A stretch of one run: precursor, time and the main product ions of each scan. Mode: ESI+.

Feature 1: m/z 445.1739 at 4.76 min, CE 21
(445.1750, 30)
(440.3113, 9)
(359.0281, 24)
(294.9967, 11)
(276.9862, 100)
(262.9712, 10)
(248.7202, 8)
(240.7798, 9)
(227.1835, 9)
(220.9067, 8)
(188.8363, 9)
(126.8931, 8)
(112.0727, 8)
(65.9312, 9)

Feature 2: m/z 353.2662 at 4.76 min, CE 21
(353.2652, 100)
(346.3431, 5)
(326.3547, 7)
(163.1453, 5)
(147.9508, 7)
(94.0161, 6)
(90.0977, 6)
(80.9479, 19)

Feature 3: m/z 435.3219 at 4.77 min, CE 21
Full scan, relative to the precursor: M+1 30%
(425.1819, 90)
(304.8395, 84)
(270.3117, 86)
(88.9685, 81)
(82.9253, 76)
(70.9778, 100)
(62.9652, 81)
(53.0001, 89)

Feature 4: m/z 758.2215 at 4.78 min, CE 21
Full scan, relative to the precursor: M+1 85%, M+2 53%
(758.2217, 100)
(505.2019, 3)
(503.1062, 14)
(439.9449, 2)
(429.0882, 8)
(415.0373, 14)
(359.0281, 11)
(358.3561, 3)
(355.0704, 9)
(344.9789, 3)
(341.0177, 7)
(299.0617, 26)
(281.0518, 12)
(239.0945, 6)
(225.0431, 5)
(221.0847, 8)
(184.0734, 3)
(149.0447, 7)
(134.9257, 3)
(123.1621, 2)
(86.9809, 2)

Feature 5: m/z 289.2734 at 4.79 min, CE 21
(220.9345, 89)
(215.1130, 30)
(193.9900, 32)
(193.0123, 31)
(158.9643, 83)
(122.1095, 32)
(107.0702, 35)
(90.9767, 100)
(88.1123, 73)
(70.8957, 43)
(58.9939, 37)

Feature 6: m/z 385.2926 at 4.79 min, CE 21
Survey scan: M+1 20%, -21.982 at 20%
(385.2927, 100)
(268.1474, 2)
(267.5346, 2)
(178.3301, 2)
(177.6920, 2)
(166.2652, 2)
(164.3895, 2)
(156.3529, 2)
(69.3884, 1)
(50.1532, 2)

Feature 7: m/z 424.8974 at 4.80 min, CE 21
(424.8965, 66)
(365.1933, 19)
(323.0308, 17)
(288.9212, 25)
(251.9642, 18)
(158.9641, 100)
(133.0855, 21)
(122.8793, 17)
(122.0844, 17)
(78.0289, 16)

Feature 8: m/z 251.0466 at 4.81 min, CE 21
(251.0467, 100)
(223.0751, 6)
(222.9103, 3)
(173.8168, 3)
(167.1071, 3)
(134.9880, 3)
(98.9840, 4)
(77.0418, 3)
(65.9622, 3)
(64.9758, 3)

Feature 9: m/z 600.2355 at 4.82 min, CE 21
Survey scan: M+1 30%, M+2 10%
(551.1801, 79)
(506.5395, 67)
(459.0913, 54)
(449.0757, 94)
(407.0311, 92)
(387.1675, 75)
(352.4182, 77)
(250.1939, 59)
(247.8240, 64)
(133.0864, 81)
(89.0597, 100)

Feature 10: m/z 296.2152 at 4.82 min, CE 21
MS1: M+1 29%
(296.2156, 100)
(281.0511, 20)
(207.1856, 46)
(202.0656, 3)
(125.1072, 21)

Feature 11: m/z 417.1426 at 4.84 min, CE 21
(417.1429, 58)
(309.0115, 6)
(291.0018, 100)
(283.0163, 6)
(276.9860, 30)
(202.0656, 9)
(197.8667, 6)
(145.8100, 5)
(100.0450, 5)
(91.0602, 5)

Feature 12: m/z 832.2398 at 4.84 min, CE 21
(832.2403, 100)
(515.2246, 7)
(429.0889, 8)
(355.0706, 52)
(299.0621, 25)
(281.0513, 9)
(221.0838, 16)
(119.1359, 6)
(101.0950, 6)

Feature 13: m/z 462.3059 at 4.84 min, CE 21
(315.0426, 15)
(300.7709, 17)
(188.0563, 17)
(60.0808, 100)
(60.0025, 15)

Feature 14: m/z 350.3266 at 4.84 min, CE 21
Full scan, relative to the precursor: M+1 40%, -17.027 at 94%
(333.3022, 29)
(323.2003, 17)
(267.0043, 17)
(208.8130, 15)
(203.0857, 100)
(129.0212, 15)
(81.0136, 14)
(75.0442, 23)

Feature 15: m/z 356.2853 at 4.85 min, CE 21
(356.2855, 100)
(286.0092, 5)
(285.0097, 3)
(271.9683, 2)
(220.9346, 6)
(218.1293, 2)
(179.8549, 2)
(158.9641, 8)
(146.1936, 2)
(91.0572, 2)
(90.9767, 3)
(73.0469, 8)

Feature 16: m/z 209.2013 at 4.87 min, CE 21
(209.2012, 100)
(182.9247, 1)
(180.1801, 1)
(180.0914, 1)
(149.0232, 3)
(125.0959, 1)
(105.0888, 1)

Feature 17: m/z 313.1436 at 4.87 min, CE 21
(299.0820, 12)
(299.0616, 100)
(297.0451, 11)
(281.0508, 35)
(243.0347, 14)
(241.0361, 8)
(227.0392, 23)
(226.0430, 7)
(225.0428, 10)
(203.0853, 30)
(200.1317, 6)
(91.0541, 14)
(73.0467, 18)
(63.0195, 5)

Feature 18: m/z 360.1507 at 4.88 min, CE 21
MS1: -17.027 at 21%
(325.0033, 100)
(274.3401, 98)
(254.9971, 82)
(250.7721, 95)
(218.0038, 84)
(164.8431, 93)
(146.1234, 83)

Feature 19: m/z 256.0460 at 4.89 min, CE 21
(256.0457, 100)
(194.0091, 61)
(88.0756, 44)

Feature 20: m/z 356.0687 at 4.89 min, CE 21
(356.0701, 100)
(320.2074, 5)
(286.0106, 17)
(285.0097, 8)
(203.0858, 23)
(158.9639, 8)
(73.0469, 12)

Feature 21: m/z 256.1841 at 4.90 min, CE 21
(256.1843, 100)
(194.0090, 10)
(88.0757, 8)

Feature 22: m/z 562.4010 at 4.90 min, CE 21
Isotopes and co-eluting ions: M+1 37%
(562.4026, 19)
(354.7381, 7)
(329.2173, 6)
(243.8802, 6)
(133.1346, 7)
(105.1362, 5)
(88.1121, 100)
(73.0002, 6)

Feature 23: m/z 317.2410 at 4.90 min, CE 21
(267.2107, 29)
(250.8222, 22)
(245.2827, 22)
(213.0750, 21)
(203.0856, 100)
(202.9488, 20)
(201.9104, 22)
(108.9279, 23)
(102.1278, 87)

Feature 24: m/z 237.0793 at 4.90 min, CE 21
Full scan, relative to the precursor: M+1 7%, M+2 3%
(237.0784, 39)
(167.7922, 30)
(156.1592, 35)
(132.0889, 99)
(131.0854, 100)
(53.0761, 33)
(51.0488, 28)

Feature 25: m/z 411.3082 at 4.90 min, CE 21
(411.3080, 100)
(312.9152, 2)
(203.0853, 12)
(155.0095, 2)
(142.9302, 2)
(86.9652, 2)
(61.0822, 2)
(55.9548, 2)
(55.0448, 1)

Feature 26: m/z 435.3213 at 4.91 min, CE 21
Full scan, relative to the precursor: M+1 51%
(376.4537, 91)
(299.1475, 95)
(231.0729, 100)
(153.0690, 85)
(64.9832, 81)

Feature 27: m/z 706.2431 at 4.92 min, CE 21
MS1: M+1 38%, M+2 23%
(706.2423, 30)
(654.8595, 25)
(617.2045, 27)
(583.1183, 52)
(555.0882, 74)
(481.0124, 51)
(456.9753, 77)
(442.9648, 28)
(438.9670, 100)
(424.9515, 60)
(410.9378, 26)
(279.9936, 24)
(238.0684, 23)
(162.1640, 22)
(130.1716, 27)
(102.1278, 33)

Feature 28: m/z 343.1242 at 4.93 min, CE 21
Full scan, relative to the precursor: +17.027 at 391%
(325.1586, 92)
(311.0990, 84)
(207.1582, 72)
(180.0520, 71)
(167.8105, 66)
(157.0134, 100)
(151.0317, 71)
(144.0128, 73)
(81.0172, 70)

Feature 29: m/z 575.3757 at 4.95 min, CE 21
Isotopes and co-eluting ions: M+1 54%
(575.3763, 100)
(531.6437, 2)
(276.2455, 2)
(203.0855, 10)
(102.1277, 5)

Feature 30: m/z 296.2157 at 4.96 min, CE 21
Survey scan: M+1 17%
(296.2154, 100)
(281.0504, 13)
(272.7124, 2)
(238.7891, 2)
(207.1856, 54)
(204.9898, 2)
(202.0654, 3)
(171.0182, 2)
(140.0594, 2)
(125.1073, 23)

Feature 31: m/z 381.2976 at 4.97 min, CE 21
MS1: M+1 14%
(381.2977, 100)
(340.6534, 1)
(171.9512, 1)

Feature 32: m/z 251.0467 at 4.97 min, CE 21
(251.0467, 100)
(248.0253, 3)
(223.0757, 5)
(150.9748, 3)
(59.9046, 2)

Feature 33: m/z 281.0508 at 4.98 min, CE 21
(281.0509, 100)
(58.9996, 8)
(51.0316, 7)

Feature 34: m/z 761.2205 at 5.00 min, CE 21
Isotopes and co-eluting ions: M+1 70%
(761.2192, 100)
(672.6372, 8)
(202.0656, 11)
(184.0734, 42)
(149.0453, 10)
(111.0223, 7)

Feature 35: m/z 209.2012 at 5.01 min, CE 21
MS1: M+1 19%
(209.2011, 100)
(175.8967, 1)
(162.9015, 1)
(149.0233, 3)
(81.9307, 1)

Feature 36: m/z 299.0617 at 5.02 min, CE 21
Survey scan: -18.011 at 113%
(299.0616, 100)
(283.0483, 29)
(281.0507, 43)
(152.9234, 14)
(148.1009, 14)

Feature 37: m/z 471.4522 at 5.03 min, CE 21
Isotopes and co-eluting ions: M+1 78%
(341.8298, 37)
(202.0656, 53)
(116.9502, 37)
(116.9410, 35)
(102.1276, 44)
(88.1122, 100)
(78.1016, 37)

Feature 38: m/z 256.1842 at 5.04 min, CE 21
(256.1845, 100)
(203.0854, 14)
(194.0095, 12)

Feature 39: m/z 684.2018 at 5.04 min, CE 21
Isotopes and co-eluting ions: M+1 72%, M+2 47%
(684.2025, 100)
(569.4019, 5)
(489.0573, 5)
(429.0885, 41)
(418.9926, 4)
(359.0287, 34)
(355.0701, 21)
(341.0178, 16)
(299.0611, 5)
(285.0085, 4)
(281.0518, 5)
(239.0956, 7)
(230.9819, 4)
(225.0428, 5)
(221.0841, 8)
(130.1473, 5)
(111.0441, 5)
(80.9563, 4)
(73.0467, 6)

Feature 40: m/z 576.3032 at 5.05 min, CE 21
(576.3034, 100)
(533.2595, 4)
(515.2502, 5)
(184.0731, 2)
(167.9797, 4)
(134.9955, 2)
(102.1276, 50)

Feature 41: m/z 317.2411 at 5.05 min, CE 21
(313.1717, 20)
(299.1627, 22)
(288.0647, 18)
(285.2972, 22)
(197.7838, 19)
(126.9944, 21)
(102.1275, 100)
(96.1161, 20)
(73.0822, 19)

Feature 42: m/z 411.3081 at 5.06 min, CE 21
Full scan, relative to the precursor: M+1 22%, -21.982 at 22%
(411.3079, 100)
(396.9283, 1)
(243.7303, 2)
(207.9717, 1)
(178.8570, 1)
(170.8635, 2)
(90.0376, 2)

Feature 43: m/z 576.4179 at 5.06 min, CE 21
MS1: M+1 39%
(576.4228, 16)
(533.2605, 7)
(524.4747, 6)
(515.2491, 10)
(414.8268, 5)
(221.8273, 5)
(203.0858, 24)
(184.0739, 4)
(167.9794, 10)
(139.0989, 4)
(113.9681, 4)
(102.1277, 100)
(88.1121, 5)
(87.0977, 4)
(85.1012, 5)

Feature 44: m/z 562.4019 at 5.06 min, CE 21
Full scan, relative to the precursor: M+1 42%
(562.3995, 26)
(500.8122, 4)
(291.6946, 5)
(146.9310, 5)
(112.0706, 4)
(88.1121, 100)
(61.9962, 4)

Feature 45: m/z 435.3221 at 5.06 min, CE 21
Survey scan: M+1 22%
(424.1736, 23)
(344.6521, 23)
(203.0851, 100)
(201.1268, 20)

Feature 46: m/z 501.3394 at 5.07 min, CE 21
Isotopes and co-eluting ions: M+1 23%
(501.3393, 100)
(388.9606, 2)
(348.2024, 2)
(260.8501, 2)
(143.8926, 2)
(60.0875, 2)

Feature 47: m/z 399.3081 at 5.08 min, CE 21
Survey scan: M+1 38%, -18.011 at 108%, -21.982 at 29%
(399.3079, 100)
(202.0682, 1)
(202.0657, 2)
(199.0729, 2)
(179.1575, 1)
(151.1301, 1)
(147.0325, 1)
(123.8618, 1)
(86.9207, 2)
(69.0847, 1)

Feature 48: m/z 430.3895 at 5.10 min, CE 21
(430.3890, 100)
(368.7518, 6)
(311.2944, 52)
(308.7498, 8)
(216.2398, 7)
(158.9640, 58)
(98.9841, 8)
(60.0808, 6)

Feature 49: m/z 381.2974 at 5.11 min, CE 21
(381.2975, 100)
(289.2494, 3)
(203.0851, 20)
(170.0354, 3)
(61.0769, 3)
(57.9825, 3)

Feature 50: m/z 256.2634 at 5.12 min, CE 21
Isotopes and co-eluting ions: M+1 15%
(256.2632, 100)
(194.0092, 1)

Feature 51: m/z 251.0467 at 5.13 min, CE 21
(251.0467, 100)
(223.0754, 2)
(218.7656, 2)
(98.9841, 3)
(95.0906, 3)
(63.0758, 2)

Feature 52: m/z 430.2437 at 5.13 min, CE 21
(430.2417, 100)
(321.0112, 10)
(311.2940, 71)
(272.7130, 10)
(245.1441, 9)
(158.9641, 83)
(109.1186, 9)
(98.9843, 12)
(73.0469, 16)

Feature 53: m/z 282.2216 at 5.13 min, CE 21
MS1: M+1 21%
(282.2218, 100)
(266.3359, 2)
(259.9948, 2)
(249.1193, 2)
(202.0656, 4)
(145.0663, 3)
(124.9883, 2)
(117.0754, 2)
(98.9678, 2)

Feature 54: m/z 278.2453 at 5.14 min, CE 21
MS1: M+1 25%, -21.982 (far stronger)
(278.2454, 100)
(194.7945, 2)
(187.0681, 1)
(167.0339, 8)
(149.0233, 25)
(109.9916, 1)
(71.0855, 2)
(71.0675, 2)

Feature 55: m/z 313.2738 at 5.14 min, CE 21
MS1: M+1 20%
(313.2735, 100)
(299.0605, 3)
(281.0504, 2)
(257.2472, 3)
(239.2372, 2)
(193.2200, 1)
(98.9222, 1)
(95.0854, 1)
(94.0583, 1)
(91.0541, 2)
(85.1012, 2)
(83.0854, 3)
(81.0698, 2)
(71.0855, 5)
(69.0697, 2)
(57.0699, 5)

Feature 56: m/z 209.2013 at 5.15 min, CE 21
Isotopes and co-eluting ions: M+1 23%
(209.2011, 100)
(203.0853, 3)
(149.0231, 3)
(122.9313, 1)
(53.0687, 1)

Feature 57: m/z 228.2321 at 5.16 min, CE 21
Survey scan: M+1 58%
(228.2323, 100)
(168.1745, 9)
(63.9094, 4)
(58.0624, 3)

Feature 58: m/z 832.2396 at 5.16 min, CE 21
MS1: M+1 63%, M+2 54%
(832.2386, 100)
(666.3741, 6)
(596.8439, 6)
(587.1078, 6)
(497.7582, 6)
(359.0294, 14)
(355.0698, 64)
(299.0627, 16)
(281.0518, 11)
(239.0958, 17)
(221.0845, 14)
(184.0737, 7)
(168.0156, 7)
(149.0451, 9)

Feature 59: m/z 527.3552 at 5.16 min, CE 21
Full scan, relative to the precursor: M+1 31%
(527.3555, 100)
(466.2398, 18)
(414.9890, 3)
(393.4566, 3)
(342.3071, 3)
(328.2049, 3)
(318.8765, 3)
(239.8136, 3)
(184.0735, 3)
(176.1821, 3)
(167.9798, 4)
(167.0628, 3)
(89.0599, 4)

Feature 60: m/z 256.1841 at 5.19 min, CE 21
(256.1844, 100)
(194.0087, 10)
(88.0757, 8)

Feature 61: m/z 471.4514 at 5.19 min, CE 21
(405.3210, 26)
(403.9239, 26)
(342.9179, 24)
(314.6588, 29)
(267.8365, 27)
(88.1121, 100)
(67.0882, 27)

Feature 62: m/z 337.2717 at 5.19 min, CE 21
(337.2719, 100)
(135.8815, 3)
(120.0989, 2)
(92.8860, 3)

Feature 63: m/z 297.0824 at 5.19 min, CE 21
(297.0830, 62)
(281.0512, 100)
(208.1886, 57)
(207.1858, 40)
(204.9817, 15)
(126.1106, 27)
(125.1074, 43)
(121.9761, 13)
(103.9618, 12)
(76.9672, 11)
(68.8934, 12)
(66.9779, 13)

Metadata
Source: Homo sapiens; human cytomegalovirus
Mass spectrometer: Thermo Orbitrap Exploris 240
Preparation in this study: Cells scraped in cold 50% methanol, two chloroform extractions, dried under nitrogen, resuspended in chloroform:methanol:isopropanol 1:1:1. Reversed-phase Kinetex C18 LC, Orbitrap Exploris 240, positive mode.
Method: positive mode, reversed phase C18
Material: cultured primary fibroblast cells
Strain: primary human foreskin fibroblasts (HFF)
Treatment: HCMV infection with vehicle (water)
Time: 72 hours post infection
Study: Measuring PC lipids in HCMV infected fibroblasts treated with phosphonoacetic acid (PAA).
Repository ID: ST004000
